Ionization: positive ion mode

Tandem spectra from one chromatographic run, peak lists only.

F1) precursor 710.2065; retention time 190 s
VERY STRONG, >70%: 133.0918
STRONG, 30-70%: 89.0642	102.0724	124.0862	177.1199
MEDIUM, 10-30%: 73.0323	80.0588	87.0485	146.1003	155.1057
WEAK, <10%: 117.0964	131.0758	134.0956	144.0832	166.0976	168.1143	175.1035	221.1479

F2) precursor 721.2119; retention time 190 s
VERY STRONG, >70%: 133.0919
STRONG, 30-70%: 89.0642	102.0724	124.0863	177.1197
MEDIUM, 10-30%: 73.0323	80.0586	87.0485	146.1003	155.1060
WEAK, <10%: 117.0964	131.0756	134.0952	144.0832	166.0973	168.1143	175.1035	221.1479

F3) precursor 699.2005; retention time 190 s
VERY STRONG, >70%: 133.0917
STRONG, 30-70%: 89.0641	102.0724	124.0862	177.1197
MEDIUM, 10-30%: 73.0324	80.0587	87.0485	146.1001	155.1056
WEAK, <10%: 90.0675	117.0963	131.0760	134.0953	144.0833	168.1140	175.1042	221.1476

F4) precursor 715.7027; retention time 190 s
VERY STRONG, >70%: 89.0640	133.0919
STRONG, 30-70%: 102.0725	124.0864	177.1197
MEDIUM, 10-30%: 73.0325	80.0586	87.0486	144.0833	146.1003	155.1059	166.0974	221.1476
WEAK, <10%: 117.0968	131.0760	134.0952	168.1141	175.1034

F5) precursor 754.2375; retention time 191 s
VERY STRONG, >70%: 133.0921
STRONG, 30-70%: 89.0644	102.0726	124.0865	177.1203
MEDIUM, 10-30%: 73.0325	80.0590	87.0486	146.1004	155.1061
WEAK, <10%: 117.0966	131.0764	134.0959	144.0838	168.1145	175.1046	199.1344	221.1482

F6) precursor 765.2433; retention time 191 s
VERY STRONG, >70%: 133.0921
STRONG, 30-70%: 89.0644	124.0866	177.1201
MEDIUM, 10-30%: 80.0589	87.0488	102.0726	146.1005	155.1062
WEAK, <10%: 73.0325	113.0651	117.0965	131.0760	134.0956	144.0836	168.1146	175.1043	221.1481

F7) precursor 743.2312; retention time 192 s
VERY STRONG, >70%: 133.0921
STRONG, 30-70%: 89.0644	102.0727	124.0865	177.1201
MEDIUM, 10-30%: 73.0325	80.0588	87.0489	146.1004	155.1063
WEAK, <10%: 117.0967	131.0761	134.0955	144.0837	168.1150	175.1042	178.1234	221.1479

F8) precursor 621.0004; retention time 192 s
VERY STRONG, >70%: 89.0643	133.0921
STRONG, 30-70%: 102.0726	124.0865	177.1203
MEDIUM, 10-30%: 73.0325	80.0589	87.0487	146.1005	155.1062
WEAK, <10%: 111.0780	117.0967	131.0762	134.0957	168.1148	175.1040	178.1241	221.1483

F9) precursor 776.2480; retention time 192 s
VERY STRONG, >70%: 133.0922
STRONG, 30-70%: 89.0643	102.0727	124.0866	177.1204
MEDIUM, 10-30%: 80.0588	87.0487	146.1004	155.1062
WEAK, <10%: 73.0323	113.0652	117.0964	131.0764	134.0956	168.1147	175.1039	199.1338	221.1483

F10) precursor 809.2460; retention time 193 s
VERY STRONG, >70%: 133.0878
STRONG, 30-70%: 89.0614	124.0825	177.1144
MEDIUM, 10-30%: 87.0459	102.0693	146.0956	155.1011	221.1411
WEAK, <10%: 73.0300	80.0561	117.0930	131.0721	134.0913	144.0786	168.1088	175.0984	199.1280

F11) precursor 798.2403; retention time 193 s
VERY STRONG, >70%: 133.0878
STRONG, 30-70%: 89.0614	102.0693	124.0825	177.1145
MEDIUM, 10-30%: 80.0561	87.0459	146.0958	155.1013
WEAK, <10%: 73.0302	113.0617	117.0929	131.0719	134.0912	168.1091	175.0986	199.1281	221.1409

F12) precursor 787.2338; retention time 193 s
VERY STRONG, >70%: 133.0878
STRONG, 30-70%: 89.0615	102.0691	124.0825	177.1144
MEDIUM, 10-30%: 73.0302	80.0561	87.0458	146.0959	155.1011
WEAK, <10%: 113.0618	117.0929	131.0719	134.0913	144.0789	168.1087	175.0989	221.1411

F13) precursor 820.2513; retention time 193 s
VERY STRONG, >70%: 133.0878
STRONG, 30-70%: 89.0614	124.0825	177.1144
MEDIUM, 10-30%: 87.0459	102.0693	146.0957	155.1012	221.1410
WEAK, <10%: 73.0301	80.0562	113.0614	117.0929	131.0721	134.0912	168.1093	175.0985	199.1280

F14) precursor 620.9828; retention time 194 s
VERY STRONG, >70%: 89.0616	133.0879
STRONG, 30-70%: 102.0694	124.0826	177.1141	540.0125
MEDIUM, 10-30%: 73.0304	80.0560	87.0460	146.0954	477.9929	558.0227
WEAK, <10%: 111.0743	117.0930	131.0728	134.0915	155.1010	475.9991

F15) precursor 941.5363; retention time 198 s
VERY STRONG, >70%: 133.0823
STRONG, 30-70%: 89.0578	177.1070
MEDIUM, 10-30%: 87.0421	102.0650	124.0773	144.0730	146.0895	155.0945	221.1318
WEAK, <10%: 80.0528	117.0878	131.0665	134.0855	166.0856	168.1020	175.0912	188.0976

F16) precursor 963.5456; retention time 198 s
VERY STRONG, >70%: 133.0823
STRONG, 30-70%: 89.0578	177.1069
MEDIUM, 10-30%: 87.0425	102.0652	124.0773	144.0726	146.0896	155.0946	166.0853	221.1317
WEAK, <10%: 80.0526	117.0882	131.0665	134.0855	168.1020	175.0909	188.0974

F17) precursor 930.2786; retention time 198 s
VERY STRONG, >70%: 133.0821
STRONG, 30-70%: 89.0576	177.1073
MEDIUM, 10-30%: 87.0420	102.0650	124.0775	146.0900	155.0950	168.1019	221.1318
WEAK, <10%: 80.0530	117.0884	131.0665	134.0856	144.0730	166.0860	175.0908	199.1192

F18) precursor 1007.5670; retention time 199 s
VERY STRONG, >70%: 133.0824
STRONG, 30-70%: 89.0579	177.1074
MEDIUM, 10-30%: 87.0423	102.0652	117.0880	124.0775	144.0729	146.0895	155.0950	166.0855	175.0912	188.0981	221.1316
WEAK, <10%: 131.0666	168.1024	210.1107	1006.0445

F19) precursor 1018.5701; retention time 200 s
VERY STRONG, >70%: 133.0824
STRONG, 30-70%: 89.0577	177.1072
MEDIUM, 10-30%: 87.0421	102.0651	124.0777	144.0730	146.0898	155.0950	166.0856	188.0982	221.1316
WEAK, <10%: 117.0878	131.0666	175.0905	210.1103	232.1231	1017.0494

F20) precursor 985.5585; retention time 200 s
VERY STRONG, >70%: 133.0827
STRONG, 30-70%: 89.0576	177.1069
MEDIUM, 10-30%: 87.0422	102.0653	117.0879	124.0776	131.0665	144.0732	146.0900	166.0855	188.0982	221.1315
WEAK, <10%: 134.0862	155.0951	168.1029	175.0911	210.1093

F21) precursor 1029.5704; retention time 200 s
VERY STRONG, >70%: 133.0823	1029.5565
STRONG, 30-70%: 89.0579	177.1073
MEDIUM, 10-30%: 87.0425	102.0652	117.0882	124.0775	144.0727	146.0899	155.0947	166.0858	175.0908	188.0983	210.1100	221.1324	1028.0547
WEAK, <10%: 131.0661

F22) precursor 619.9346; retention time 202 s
VERY STRONG, >70%: 89.0593	133.0847
STRONG, 30-70%: 102.0671	124.0797	177.1104	539.9988
MEDIUM, 10-30%: 73.0285	80.0542	87.0436	144.0757	146.0923	166.0884	221.1358	477.9840	558.0092
WEAK, <10%: 188.1008	393.9669	455.9821

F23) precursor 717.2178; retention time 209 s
VERY STRONG, >70%: 717.2179
MEDIUM, 10-30%: 89.0590	124.0791	133.0845	177.1102
WEAK, <10%: 73.0279	80.0535	87.0434	102.0665	144.0755	146.0916	151.0368	166.0879	188.1000	221.1357	713.9894	714.2034	714.7075

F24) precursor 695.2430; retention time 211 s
VERY STRONG, >70%: 151.0385
MEDIUM, 10-30%: 89.0599	133.0853	137.0591	259.0953	297.1106
WEAK, <10%: 102.0675	124.0803	144.0766	146.0933	152.0418	166.0892	177.1114	231.0643	298.1135	321.1098	335.1254	339.1196

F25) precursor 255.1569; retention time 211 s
VERY STRONG, >70%: 224.0695
STRONG, 30-70%: 222.0891
MEDIUM, 10-30%: 225.0745	237.1126	239.0931
WEAK, <10%: 95.0847	109.1023	111.0808	135.0797	151.1487	171.9934	195.1394	198.0528	207.0647	210.0540	211.0662	223.0930	226.0802

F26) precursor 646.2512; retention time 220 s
VERY STRONG, >70%: 297.1128
MEDIUM, 10-30%: 89.0611	137.0606	187.0763	201.0917	298.1164	321.1130	333.1133	335.1285
WEAK, <10%: 133.0865	175.0758	177.1127	265.0873	291.1022	299.1249	303.1025	347.1280	521.1959

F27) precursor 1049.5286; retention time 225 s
VERY STRONG, >70%: 1049.5277
MEDIUM, 10-30%: 151.0391
WEAK, <10%: 133.0871	137.0612	138.0571	146.0944	152.0428	197.0394	259.0959	274.0934	297.1066	309.1111	339.1268	366.1433	367.1290	703.2489	704.2573	1047.3872

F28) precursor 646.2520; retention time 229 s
VERY STRONG, >70%: 297.1128
MEDIUM, 10-30%: 137.0603	187.0759	201.0915	298.1161	321.1116	333.1132	335.1287
WEAK, <10%: 89.0605	133.0868	175.0761	265.0874	299.1252	303.1003	336.1313	347.1283	349.1442	521.1938

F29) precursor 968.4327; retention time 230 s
VERY STRONG, >70%: 822.3930
STRONG, 30-70%: 823.3914
MEDIUM, 10-30%: 396.1782	824.3995	968.4444
WEAK, <10%: 124.0814	126.0546	137.0616	147.0450	151.0383	339.1260	397.1850	465.2338	466.2041	613.2922	820.3822	821.3856	966.4183

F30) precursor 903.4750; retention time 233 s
VERY STRONG, >70%: 903.4697
MEDIUM, 10-30%: 89.0611	133.0862	137.0606	151.0388
WEAK, <10%: 143.1049	144.0767	146.0943	177.1166	221.1191	279.1056	900.5166

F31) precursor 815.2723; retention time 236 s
VERY STRONG, >70%: 151.0396
STRONG, 30-70%: 153.0547	327.0872
MEDIUM, 10-30%: 133.0855	311.0927	351.1205	497.1606	499.1723	662.2139
WEAK, <10%: 152.0432	301.1085	312.0991	325.1082	498.1603	539.1684	663.2225	664.2268	665.2310

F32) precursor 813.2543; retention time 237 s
VERY STRONG, >70%: 151.0389
STRONG, 30-70%: 153.0549	497.1597
MEDIUM, 10-30%: 133.0870	259.0978	311.0927	325.1081	327.0882	498.1648	499.1737	662.2096	663.2186
WEAK, <10%: 275.0954	339.1237	362.1169	510.1678	539.1690	664.2253

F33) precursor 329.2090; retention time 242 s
VERY STRONG, >70%: 329.2108
MEDIUM, 10-30%: 151.0754
WEAK, <10%: 84.0817	137.0594	151.0406	181.0493	327.1862

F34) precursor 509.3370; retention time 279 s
VERY STRONG, >70%: 384.2542
STRONG, 30-70%: 385.2586
MEDIUM, 10-30%: 166.0857
WEAK, <10%: 167.0886	219.1762	220.1836	272.1270	313.1062	328.1913	386.2589	507.1832

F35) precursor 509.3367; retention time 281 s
VERY STRONG, >70%: 384.2546
STRONG, 30-70%: 385.2574
MEDIUM, 10-30%: 166.0883	328.1919	383.2489
WEAK, <10%: 135.1155	137.0615	151.0397	151.0778	205.1214	219.1768	311.1637	375.8426	382.2344	386.2488	507.3258

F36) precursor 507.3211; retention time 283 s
VERY STRONG, >70%: 383.2468
STRONG, 30-70%: 384.2510
MEDIUM, 10-30%: 507.3177
WEAK, <10%: 89.0604	137.0601	151.0765	203.1057	221.1155	338.2415	382.2407	385.2590

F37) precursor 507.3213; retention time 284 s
VERY STRONG, >70%: 383.2459
STRONG, 30-70%: 384.2520
MEDIUM, 10-30%: 507.3216
WEAK, <10%: 137.0611	151.0393	151.0778	153.0559	159.0836	160.0924	165.0921	171.0831	177.0898	191.1077	324.2374	382.2407	385.2571	386.2574

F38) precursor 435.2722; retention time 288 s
VERY STRONG, >70%: 215.0910
STRONG, 30-70%: 435.2716
WEAK, <10%: 111.0472	127.0419	173.0794	184.8888	216.0937	217.1050

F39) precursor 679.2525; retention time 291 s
VERY STRONG, >70%: 325.1450
MEDIUM, 10-30%: 151.0395	326.1476
WEAK, <10%: 89.0617	124.0820	133.0869	137.0589	202.0996	261.0894	275.1077	293.1209	294.1233	310.1188	327.1464	403.1561	527.2015	677.2319	679.2519

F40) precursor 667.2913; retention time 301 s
VERY STRONG, >70%: 137.0605
STRONG, 30-70%: 133.0860	151.0387	165.0918	339.1253
MEDIUM, 10-30%: 89.0605	133.0663	138.0629	144.0780	151.0755	159.0815	173.0962	177.0911	203.1104	307.0961	326.1136	622.0260	667.2958

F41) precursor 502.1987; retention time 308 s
VERY STRONG, >70%: 502.1988
STRONG, 30-70%: 219.1759
MEDIUM, 10-30%: 156.0118
WEAK, <10%: 137.0608	149.0219	151.0391	163.0765	218.0939	220.1792	307.0992	335.1290	340.1310	341.1386	364.1324	374.1814	378.1443	456.1536	487.1673

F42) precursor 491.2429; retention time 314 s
VERY STRONG, >70%: 137.0604
MEDIUM, 10-30%: 138.0640	155.0121	175.0764	189.0906	205.1216
WEAK, <10%: 98.9848	159.0804	161.1011	163.0769	165.0918	173.0957	199.1127	216.1128	231.1391	239.1086	299.1267	300.1329

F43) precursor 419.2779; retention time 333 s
VERY STRONG, >70%: 419.2773
MEDIUM, 10-30%: 339.2225
WEAK, <10%: 112.0460	127.0374	129.0508	146.9831	277.0705	293.1344	321.2115	357.1823	357.2311	417.2257

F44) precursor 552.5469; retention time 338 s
VERY STRONG, >70%: 170.1546	552.5462
MEDIUM, 10-30%: 171.1575	366.3770	550.6323
WEAK, <10%: 121.1013	133.0894	142.9450	144.0751	146.0940	177.1116	210.1174	250.2543	440.4645

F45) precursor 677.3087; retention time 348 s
VERY STRONG, >70%: 351.1565
STRONG, 30-70%: 159.0420	349.1404	677.3082
MEDIUM, 10-30%: 213.0892	350.1454	352.1597
WEAK, <10%: 89.0601	133.0862	144.0746	160.0495	177.1126	203.1063	232.1317	307.2643	327.1554	353.1668	403.1409

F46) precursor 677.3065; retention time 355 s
VERY STRONG, >70%: 677.3057
MEDIUM, 10-30%: 133.0863	283.2637
WEAK, <10%: 124.0814	137.0621	144.0766	159.0443	177.1132	188.1045	254.1383	349.1406	351.1527	652.8689	661.1604	667.7154	675.0614	675.2237	675.2892

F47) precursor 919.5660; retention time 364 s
VERY STRONG, >70%: 309.2790
STRONG, 30-70%: 133.0863
MEDIUM, 10-30%: 102.0680	124.0814	155.0995	177.1158	713.6228	908.0285

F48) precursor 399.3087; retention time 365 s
VERY STRONG, >70%: 399.3088
MEDIUM, 10-30%: 115.9615
WEAK, <10%: 109.1000	117.9579	118.9606	126.9604	131.9765	133.9709	252.9383	269.9406	271.9357	307.9741	311.2939	331.9519	357.1453	373.9659

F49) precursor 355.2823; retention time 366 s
VERY STRONG, >70%: 355.2821
MEDIUM, 10-30%: 95.0871	109.1017	121.0996	147.1184
WEAK, <10%: 81.0701	93.0686	105.0709	133.1026	135.1151	201.1672

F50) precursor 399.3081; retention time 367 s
VERY STRONG, >70%: 399.3094
MEDIUM, 10-30%: 115.9625	116.9717	117.9595	133.9720	342.1185
WEAK, <10%: 113.9623	119.9550	131.9747	137.0564	149.9873	189.1597	271.9316	278.9681	283.2597	311.3002	355.9553	395.9648

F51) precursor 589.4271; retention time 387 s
VERY STRONG, >70%: 589.4261
MEDIUM, 10-30%: 177.1120	558.0159
WEAK, <10%: 134.0905	166.0900	334.2382	352.2491	559.0165	586.0518	587.5401

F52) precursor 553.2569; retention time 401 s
VERY STRONG, >70%: 553.2556
MEDIUM, 10-30%: 550.6315	551.6307
WEAK, <10%: 144.0770	153.0210	177.1137	184.8901	264.2675	419.1829	551.3556

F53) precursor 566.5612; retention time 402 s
VERY STRONG, >70%: 566.5620
STRONG, 30-70%: 184.1709
MEDIUM, 10-30%: 185.1736
WEAK, <10%: 89.0638	142.9427	232.1334	255.2512	282.2815	284.2989	366.3705	548.5410	549.5435	550.5638	564.5539	564.5993

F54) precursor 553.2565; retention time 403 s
VERY STRONG, >70%: 550.6276	553.2552
STRONG, 30-70%: 551.6302
WEAK, <10%: 89.0632	133.0879	142.9375	170.1535	184.8877	366.3731	419.1818

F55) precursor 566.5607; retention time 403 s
VERY STRONG, >70%: 184.1703	566.5623
WEAK, <10%: 95.0862	129.1372	182.1564	185.1744	232.1321	266.2829	282.2808	284.2935	299.2583	366.3754	440.4539	548.5443	549.5419	550.5468

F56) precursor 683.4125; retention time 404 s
VERY STRONG, >70%: 683.4126
MEDIUM, 10-30%: 341.2674	680.5338
WEAK, <10%: 133.0891	166.0889	177.1157	311.2954	339.2523	365.1356	401.2696	652.7682	669.3754	669.7790	679.5186	681.5368

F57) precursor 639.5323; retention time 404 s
VERY STRONG, >70%: 357.2798
MEDIUM, 10-30%: 135.1166	247.1712	261.1845	339.2702	358.2795
WEAK, <10%: 107.0895	109.1037	121.1031	133.0874	149.1347	163.1493	195.1434	201.1627	215.1825	243.1743	311.2877	359.2908

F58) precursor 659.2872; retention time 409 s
VERY STRONG, >70%: 659.2879
WEAK, <10%: 147.1157	149.1353	221.1477	275.2005	357.2798	358.2838	391.1681	639.3122	657.2010

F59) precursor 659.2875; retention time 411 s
VERY STRONG, >70%: 659.2884
MEDIUM, 10-30%: 357.2797
WEAK, <10%: 115.9646	133.0859	135.1179	149.1340	175.1487	211.1499	215.1809	236.9462	247.1763	261.1855	265.2586	275.2003	339.2660	358.2849	649.8575	651.7698

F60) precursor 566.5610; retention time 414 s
VERY STRONG, >70%: 184.1703	566.5627
MEDIUM, 10-30%: 142.9393	185.1725
WEAK, <10%: 127.1114	255.2415	282.2809	284.2945	310.3123	366.3748	367.3732	423.4381	440.4622	527.2892	548.5446	549.5386	564.4797	564.6085

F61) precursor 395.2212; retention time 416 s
VERY STRONG, >70%: 170.9957	173.0104	174.9922	184.9862	185.0118	313.1669
STRONG, 30-70%: 142.9990	145.0155	158.9963	160.9906	167.0368	181.0525	187.0262	189.0059	199.0029	199.0258	311.1631	331.1771

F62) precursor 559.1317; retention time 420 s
VERY STRONG, >70%: 559.1317
MEDIUM, 10-30%: 301.2112
WEAK, <10%: 109.0998	166.0934	181.0861	223.0651	225.0626	269.0042	357.0703	557.3000

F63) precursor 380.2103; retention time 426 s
VERY STRONG, >70%: 170.9961	185.0116
STRONG, 30-70%: 131.0002	153.0198	167.0130	174.9900	184.9858	187.0048	189.0061	199.0017	199.0264
MEDIUM, 10-30%: 152.9980	156.9822	157.0175	172.9908	181.0521	195.0689	203.0218

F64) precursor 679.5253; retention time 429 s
VERY STRONG, >70%: 679.5296
MEDIUM, 10-30%: 401.2666
WEAK, <10%: 166.0914	177.1125	264.2701	623.5075	675.7430	677.3741	677.4414

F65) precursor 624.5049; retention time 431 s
VERY STRONG, >70%: 622.0283
MEDIUM, 10-30%: 540.0057
WEAK, <10%: 331.9540	393.9715	413.9773	415.9734	455.9871	475.9936	477.9895	541.0091	558.0159	624.5033

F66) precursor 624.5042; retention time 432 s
VERY STRONG, >70%: 622.0289
MEDIUM, 10-30%: 540.0067
WEAK, <10%: 331.9548	351.9602	393.9707	413.9779	415.9742	455.9881	457.9847	475.9946	477.9900	541.0084	558.0167

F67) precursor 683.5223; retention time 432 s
VERY STRONG, >70%: 401.2675	683.5211
MEDIUM, 10-30%: 402.2712	680.5375	681.5261
WEAK, <10%: 123.0416	144.0749	166.0885	403.2794	623.5004	624.5179	657.1962	669.3776	680.4634

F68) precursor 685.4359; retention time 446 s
VERY STRONG, >70%: 685.4331
MEDIUM, 10-30%: 401.2685	683.5229
WEAK, <10%: 144.0788	149.1323	162.0468	188.1019	210.1175	311.3075	371.1685	402.2679	669.7537

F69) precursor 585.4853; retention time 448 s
VERY STRONG, >70%: 585.4873
MEDIUM, 10-30%: 558.0134
WEAK, <10%: 95.0533	123.0793	133.0854	140.0721	144.0778	184.8926	301.2514	303.2312	303.2655	305.2415	475.9918	559.0179	582.6941

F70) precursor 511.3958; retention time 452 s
VERY STRONG, >70%: 511.3964
MEDIUM, 10-30%: 256.2626	283.2673
WEAK, <10%: 142.9379	155.0116	509.2583	509.4485

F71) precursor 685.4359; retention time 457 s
VERY STRONG, >70%: 685.4347
MEDIUM, 10-30%: 401.2655	683.5194
WEAK, <10%: 80.0542	132.0644	133.0889	177.1117	188.1089	210.1180	402.2743	403.2722	666.6335

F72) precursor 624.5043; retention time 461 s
VERY STRONG, >70%: 622.0286
MEDIUM, 10-30%: 540.0059
WEAK, <10%: 331.9548	393.9713	413.9781	415.9730	455.9879	475.9929	477.9900	541.0097	558.0161	624.5051

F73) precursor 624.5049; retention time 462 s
VERY STRONG, >70%: 622.0286
MEDIUM, 10-30%: 540.0065
WEAK, <10%: 331.9550	351.9605	393.9718	413.9774	415.9732	455.9881	475.9939	477.9897	541.0100	558.0170	624.5056

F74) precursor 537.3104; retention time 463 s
VERY STRONG, >70%: 537.3125
WEAK, <10%: 111.1186	135.1187	149.1317	173.0130	219.2123	237.2173	247.2485	256.2672	265.2575	277.1400	280.2665	282.2836	311.2940	321.1411	534.2944	534.4579	535.3555
